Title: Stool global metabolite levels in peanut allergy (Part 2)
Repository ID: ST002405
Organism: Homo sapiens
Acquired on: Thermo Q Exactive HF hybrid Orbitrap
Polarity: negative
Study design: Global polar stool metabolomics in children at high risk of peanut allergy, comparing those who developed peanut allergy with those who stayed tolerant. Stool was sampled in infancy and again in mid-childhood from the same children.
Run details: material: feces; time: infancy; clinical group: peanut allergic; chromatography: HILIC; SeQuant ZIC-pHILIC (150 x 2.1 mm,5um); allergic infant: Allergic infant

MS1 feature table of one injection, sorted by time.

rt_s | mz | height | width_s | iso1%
741 | 147.4196 | 2.0e5 | 20 | -
741 | 146.6401 | 2.0e5 | 15 | -
741 | 96.2276 | 5.7e4 | 19 | -
741 | 77.7866 | 4.2e4 | 19 | -
743 | 107.8827 | 6.2e4 | 27 | -
743 | 77.9446 | 5.9e4 | 21 | -
743 | 121.7870 | 5.5e4 | 22 | -
743 | 423.0756 | 5.4e4 | 12 | -
743 | 96.2315 | 5.1e4 | 17 | -
743 | 86.3650 | 4.8e4 | 21 | -
743 | 92.0206 | 4.6e4 | 10 | -
743 | 135.0444 | 4.6e4 | 23 | -
743 | 86.3680 | 4.2e4 | 14 | -
743 | 71.0125 | 4.2e4 | 19 | -
744 | 99.0075 | 1.8e5 | 14 | -
744 | 202.9868 | 1.4e5 | 9 | -
744 | 77.9477 | 7.0e4 | 13 | -
744 | 86.3678 | 7.0e4 | 14 | -
744 | 143.0708 | 6.2e4 | 19 | -
744 | 77.8545 | 6.2e4 | 17 | -
744 | 107.8865 | 5.9e4 | 17 | -
744 | 96.2293 | 5.3e4 | 25 | -
744 | 76.6580 | 4.5e4 | 17 | -
744 | 77.7981 | 4.5e4 | 19 | -
746 | 129.0451 | 3.0e5 | 16 | -
746 | 258.0381 | 1.8e5 | 10 | -
746 | 122.0236 | 1.3e5 | 8 | -
746 | 151.0391 | 1.3e5 | 18 | -
746 | 80.0107 | 1.0e5 | 9 | -
746 | 107.8846 | 5.0e4 | 17 | -
746 | 74.9925 | 4.5e4 | 42 | -
747 | 191.0191 | 1.5e5 | 19 | -
747 | 121.0285 | 1.4e5 | 6 | -
747 | 146.4740 | 1.0e5 | 14 | -
747 | 107.8808 | 5.6e4 | 17 | -
749 | 161.0450 | 2.9e5 | 24 | -
749 | 298.0646 | 1.4e5 | 8 | -
749 | 142.0501 | 7.4e4 | 7 | -
750 | 278.0880 | 2.4e5 | 13 | -
750 | 223.0278 | 1.7e5 | 12 | -
750 | 243.0621 | 1.6e5 | 12 | -
750 | 260.1250 | 1.2e5 | 10 | -
750 | 181.0499 | 8.0e4 | 15 | -
751 | 127.0757 | 1.2e5 | 15 | -
751 | 355.0883 | 9.2e4 | 15 | -
751 | 131.0343 | 9.2e4 | 35 | -
751 | 101.0599 | 8.6e4 | 32 | -
751 | 113.0235 | 7.0e4 | 9 | -
751 | 128.0345 | 5.0e4 | 14 | -
752 | 349.0885 | 1.8e5 | 16 | 21
752 | 110.9844 | 1.4e5 | 13 | -
752 | 489.1458 | 1.1e5 | 11 | -
752 | 138.0188 | 9.0e4 | 8 | -
752 | 143.0707 | 7.7e4 | 24 | -
752 | 339.0929 | 6.0e4 | 8 | -
752 | 89.0081 | 5.9e4 | 15 | -
752 | 230.0124 | 5.8e4 | 6 | -
752 | 236.0771 | 5.8e4 | 10 | -
752 | 174.9852 | 5.7e4 | 8 | -
754 | 96.9687 | 1.6e5 | 23 | -
754 | 221.9716 | 1.2e5 | 13 | -
754 | 159.0291 | 1.1e5 | 16 | -
754 | 115.0756 | 1.0e5 | 13 | -
754 | 151.0392 | 8.1e4 | 17 | -
754 | 116.0343 | 7.6e4 | 10 | -
754 | 90.0265 | 6.7e4 | 11 | -
754 | 111.0187 | 6.7e4 | 13 | -
754 | 190.0716 | 6.1e4 | 6 | -
754 | 146.0565 | 6.0e4 | 8 | -
754 | 176.0709 | 4.7e4 | 10 | -
755 | 231.0506 | 3.0e5 | 14 | -
755 | 130.0865 | 2.6e5 | 421 | -
755 | 255.0508 | 8.7e4 | 11 | -
755 | 103.0503 | 6.8e4 | 9 | -
755 | 157.0135 | 6.1e4 | 11 | -
755 | 271.1049 | 5.2e4 | 18 | -
755 | 163.0607 | 4.8e4 | 4 | -
755 | 98.9658 | 4.6e4 | 45 | -
755 | 221.0660 | 4.2e4 | 6 | -
755 | 93.0002 | 4.1e4 | 15 | -
756 | 341.0723 | 1.1e5 | 22 | -
756 | 294.0830 | 7.4e4 | 22 | -
756 | 92.0205 | 5.4e4 | 32 | -
756 | 167.9964 | 5.1e4 | 6 | -
756 | 164.0557 | 4.6e4 | 6 | -
756 | 91.0389 | 4.6e4 | 10 | -
756 | 114.9353 | 4.3e4 | 6 | -
758 | 216.1347 | 8.5e4 | 11 | -
758 | 259.0456 | 6.3e4 | 31 | -
758 | 111.0079 | 6.3e4 | 11 | -
758 | 154.0614 | 6.1e4 | 15 | -
758 | 283.2641 | 5.5e4 | 9 | -
758 | 96.9763 | 5.4e4 | 8 | -
758 | 209.0036 | 4.5e4 | 13 | -
758 | 123.9012 | 4.3e4 | 5 | -
759 | 166.0140 | 2.4e5 | 18 | 6
759 | 268.0858 | 2.3e5 | 11 | 9
759 | 189.0400 | 1.2e5 | 18 | -
759 | 101.0597 | 6.6e4 | 27 | -
759 | 138.0189 | 5.8e4 | 5 | -
